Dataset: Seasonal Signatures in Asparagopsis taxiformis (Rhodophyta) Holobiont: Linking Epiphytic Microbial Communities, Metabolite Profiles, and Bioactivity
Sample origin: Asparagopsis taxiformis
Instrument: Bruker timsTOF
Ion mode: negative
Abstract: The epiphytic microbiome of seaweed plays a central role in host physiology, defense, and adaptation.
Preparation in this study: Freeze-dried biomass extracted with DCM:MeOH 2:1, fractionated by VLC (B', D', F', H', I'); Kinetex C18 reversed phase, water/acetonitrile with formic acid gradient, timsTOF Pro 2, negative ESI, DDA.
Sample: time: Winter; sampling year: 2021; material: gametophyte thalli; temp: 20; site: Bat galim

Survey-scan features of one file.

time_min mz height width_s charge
0.33 369.8361 1.3e3 16 -
0.33 162.9599 1.1e3 7 -
0.48 304.8497 2.9e3 9 -
0.48 137.0094 2.6e3 7 -
0.51 135.0301 3.3e3 9 -
0.51 127.0033 3.0e3 7 -
0.54 402.7860 3.2e3 7 -
0.54 404.7844 3.1e3 7 -
0.54 222.8190 2.6e3 10 -
0.59 181.8424 1.8e3 5 -
0.63 267.8207 2.7e3 9 -
0.65 444.6754 1.8e3 11 -
0.66 448.6717 2.0e3 13 -
0.68 446.6737 2.7e3 14 -
0.71 292.7650 1.4e3 13 -
0.75 228.8510 1.7e3 20 -
0.77 232.8470 2.1e3 21 -
0.78 367.7685 1.4e3 13 -
0.82 334.8969 2.5e3 17 -
0.85 228.9322 3.2e3 23 -
0.85 264.9087 1.5e3 10 -
0.87 206.9503 2.5e3 34 -
0.89 294.9043 2.1e3 16 -
0.89 256.8454 1.2e3 10 -
0.95 258.8437 2.3e3 46 -
0.97 198.9183 1.3e3 13 -
1.09 242.8492 1.3e3 20 -
1.28 132.9824 1.7e3 6 -
1.31 218.0065 1.7e3 44 -
1.33 242.8486 1.3e3 8 -
1.35 198.9539 1.4e3 19 -
1.35 314.8508 1.4e3 5 -
1.40 252.8933 1.3e3 30 -
1.42 388.8346 2.1e3 89 -
1.42 264.9257 1.3e3 20 -
1.50 256.8915 2.6e3 55 -
1.52 235.9054 1.9e3 58 -
1.61 132.9820 1.4e3 31 -
1.64 156.9433 2.7e3 146 -
1.64 369.8368 1.4e3 6 -
